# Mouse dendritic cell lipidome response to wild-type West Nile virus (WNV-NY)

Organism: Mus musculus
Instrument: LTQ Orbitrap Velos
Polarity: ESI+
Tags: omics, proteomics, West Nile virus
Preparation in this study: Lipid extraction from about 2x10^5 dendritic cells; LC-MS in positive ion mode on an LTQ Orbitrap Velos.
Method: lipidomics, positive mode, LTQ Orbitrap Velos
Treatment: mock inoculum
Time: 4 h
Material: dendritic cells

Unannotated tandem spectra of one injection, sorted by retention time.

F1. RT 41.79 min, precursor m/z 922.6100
486.223	22
506.251	29
513.373	46
528.517	34
581.339	82
582.399	38
623.536	67
637.510	229
638.451	852
639.351	999
640.370	81
694.281	21
718.862	31
729.192	69
771.183	63
823.243	70
837.197	23
860.619	44
865.818	53
881.425	74
887.653	45
893.680	42
905.475	213
906.285	24

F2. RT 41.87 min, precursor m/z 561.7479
174.119	68
228.265	27
263.273	81
266.334	44
280.255	96
292.256	33
309.360	37
334.275	76
348.324	33
364.834	27
367.319	29
416.451	28
417.512	26
418.442	61
422.377	43
432.276	29
465.351	39
472.548	49
476.072	27
488.364	29
489.593	34
490.375	43
492.667	34
505.317	80
506.326	72
515.350	71
516.570	85
517.542	38
518.443	32
519.725	51
526.580	290
527.443	148
543.621	163
544.575	999
545.269	143
552.706	45

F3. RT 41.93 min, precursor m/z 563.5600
174.109	133
213.229	92
230.207	107
245.129	139
246.275	98
280.180	788
281.203	360
282.313	405
284.136	312
307.327	345
341.209	172
363.215	124
373.391	96
391.143	91
413.392	91
420.082	110
431.202	100
446.269	152
448.293	85
473.420	343
474.244	115
475.110	331
475.998	135
482.251	84
489.229	99
491.465	733
492.089	131
507.223	121
517.410	233
521.309	103
527.554	89
528.363	374
535.194	107
545.405	999
546.518	845
555.938	101

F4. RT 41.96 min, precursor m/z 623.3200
147.118	25
148.121	13
189.165	10
190.169	8
224.056	6
239.048	6
240.051	5
244.999	25
246.004	6
295.111	8
296.115	10
321.032	8
377.095	17
378.098	20
379.100	9
433.158	96
434.161	191
435.163	105
510.191	6
566.257	6
623.322	999

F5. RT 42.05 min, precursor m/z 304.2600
303.271	240
303.773	114
304.027	26
304.143	7
304.176	9
304.188	6
304.263	999
304.304	23

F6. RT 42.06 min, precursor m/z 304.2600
130.085	185
136.147	99
147.122	147
159.173	55
178.193	74
192.236	110
201.040	115
203.231	233
205.152	81
209.126	165
232.150	113
247.133	171
248.252	207
258.224	66
274.693	491
276.243	261
284.833	47
286.349	999

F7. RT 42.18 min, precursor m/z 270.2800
109.130	27
112.132	26
113.115	46
136.069	44
158.167	999
159.178	104
172.166	43
189.142	26
201.130	53
215.187	69
228.161	26
237.265	27
241.106	22
252.233	252
253.220	239
261.125	38

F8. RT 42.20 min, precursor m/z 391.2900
113.147	220
123.158	20
127.079	20
135.133	29
149.020	570
153.195	197
166.973	223
175.176	33
233.097	29
247.228	71
251.211	98
257.947	20
261.171	127
267.206	36
279.143	999
289.271	33
293.301	47
303.184	42
309.207	71
319.367	21
346.355	36
349.308	35
363.389	33
373.399	438
374.377	23
375.133	44

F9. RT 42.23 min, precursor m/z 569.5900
284.263	601
285.257	999
286.250	593

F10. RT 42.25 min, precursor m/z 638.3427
526.373	27
581.326	181
582.291	999
583.227	45
620.688	20
621.377	307
629.866	30

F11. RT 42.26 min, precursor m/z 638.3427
525.238	22
526.200	36
581.280	165
582.259	999
583.163	46
621.280	362
629.315	27

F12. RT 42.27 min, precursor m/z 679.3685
151.159	105
184.033	156
185.196	62
211.208	82
271.214	130
287.290	131
309.380	79
339.076	126
353.133	136
362.210	93
396.415	458
399.274	268
412.034	143
413.257	74
435.394	137
455.370	53
461.174	105
478.304	126
487.482	292
547.605	60
563.734	67
579.585	146
594.698	147
615.358	63
619.222	499
622.501	183
635.476	103
661.360	911
662.504	999
670.974	258

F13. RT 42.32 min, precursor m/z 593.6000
284.244	407
293.283	25
309.318	189
310.268	984
311.005	62
327.292	57
341.420	23
452.336	999
453.064	28
459.013	81
575.658	98
576.704	47
585.093	867

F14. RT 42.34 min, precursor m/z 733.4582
184.008	999
197.156	47
317.351	47
385.397	34
423.422	76
428.290	37
449.367	59
450.267	76
467.128	82
505.168	66
508.053	33
510.830	42
513.526	33
531.907	69
535.305	100
554.506	35
574.461	49
592.020	85
592.724	118
604.300	122
610.464	72
628.516	89
629.603	37
632.630	37
642.387	48
660.390	99
673.629	57
675.474	119
677.295	288
690.303	48
698.656	342
713.223	35
714.924	86
715.678	270
716.548	621
720.368	62

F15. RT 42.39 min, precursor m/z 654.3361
99.027	37
311.297	112
329.100	87
330.102	77
353.005	23
386.165	28
409.066	92
410.070	88
541.162	121
542.165	394
597.225	160
598.228	999

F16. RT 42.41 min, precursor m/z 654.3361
311.307	28
541.120	38
542.200	94
597.308	141
598.272	999
599.282	159
637.330	628
642.553	25

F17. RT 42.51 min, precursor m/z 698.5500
311.297	466
443.347	26
452.228	47
508.258	74
586.331	23
642.357	219
653.284	36
680.496	44
681.534	999

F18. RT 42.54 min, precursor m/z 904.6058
226.193	45
403.335	72
561.053	67
605.682	51
620.861	358
621.561	999
631.536	117
646.491	46
859.623	84
873.046	132

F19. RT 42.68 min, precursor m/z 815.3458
116.969	53
117.055	429
161.082	27
184.075	134
195.037	249
311.297	999
312.300	228

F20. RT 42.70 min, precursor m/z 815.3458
184.118	26
194.961	579
219.120	30
309.311	27
311.301	999
312.297	180
355.375	33
443.423	51
531.678	25
581.443	20
596.290	22
630.640	33
755.322	20
769.622	42
797.562	99

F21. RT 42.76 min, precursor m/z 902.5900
249.155	155
251.127	63
253.188	49
295.293	70
301.272	116
311.306	898
313.317	87
381.269	77
443.420	112
452.483	147
461.544	87
508.372	114
565.677	106
603.728	999
618.607	192
629.942	146
657.627	170
696.374	311
707.705	186
717.500	194
738.697	115
751.841	99
757.288	52
823.795	83
828.613	200
843.368	239
844.782	99
857.526	107
872.617	110
874.745	141
882.690	141
884.313	233
885.734	411
893.642	336

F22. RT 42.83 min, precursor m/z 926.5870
440.742	201
469.364	137
523.401	435
586.625	343
643.646	562
645.014	552
648.045	710
674.413	358
788.950	212
842.471	729
846.524	317
861.739	283
869.676	221
888.351	222
891.770	307
899.736	157
904.640	115
908.819	631
911.126	999

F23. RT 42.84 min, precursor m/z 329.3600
98.985	999
99.027	450
174.994	159
175.017	66
176.991	80
195.038	100
268.266	82
273.036	41
329.362	38

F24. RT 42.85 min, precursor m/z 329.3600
99.051	77
174.966	144
176.978	25
251.026	472
252.037	41
252.993	999
254.007	90
268.321	82
269.292	21
273.077	76
311.238	124

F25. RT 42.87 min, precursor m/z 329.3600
99.003	57
175.061	112
176.905	54
250.981	413
252.115	76
252.997	999
254.027	50
268.302	42
273.073	74
311.245	108

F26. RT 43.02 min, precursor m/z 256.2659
102.128	999
112.128	64
114.141	204
127.129	142
137.108	113
149.004	95
172.103	625
173.008	155
181.178	154
185.189	80
203.231	98
206.124	134
220.212	281
224.181	92
239.226	647
243.004	150

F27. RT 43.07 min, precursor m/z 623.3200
147.118	26
148.121	15
189.165	9
190.169	9
239.048	8
244.999	22
246.003	9
295.112	10
296.115	7
297.117	6
321.032	6
322.036	5
377.095	15
378.098	19
379.098	10
433.158	100
434.161	186
435.163	100
566.259	6
567.256	7
623.322	999

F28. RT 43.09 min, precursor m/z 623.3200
215.127	35
216.155	31
223.060	24
241.154	31
242.189	34
243.111	39
271.166	56
272.137	82
273.179	53
279.145	45
280.183	38
296.155	23
335.180	73
336.175	87
337.165	89
351.097	20
352.155	25
353.210	21
361.121	36
377.175	41
378.120	45
417.113	319
433.145	265
434.151	415
435.146	148
454.240	40
455.262	27
509.210	67
510.185	241
511.185	350
565.314	32
566.273	335
567.267	999

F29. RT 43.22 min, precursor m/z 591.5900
282.274	672
293.318	34
307.341	37
310.281	999
573.509	55
574.476	41

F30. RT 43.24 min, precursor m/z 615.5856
295.756	28
308.241	30
309.207	51
331.374	59
335.115	24
357.153	25
361.198	26
423.378	24
424.456	40
440.315	39
444.408	36
472.954	29
480.283	39
481.408	70
493.998	46
497.426	30
499.434	23
547.064	97
553.551	44
555.378	136
559.359	112
560.490	43
570.454	59
571.195	28
575.465	35
580.303	42
581.656	27
583.811	107
585.098	32
585.718	39
593.545	49
597.489	89
598.518	168
607.187	421
607.909	31
615.590	999
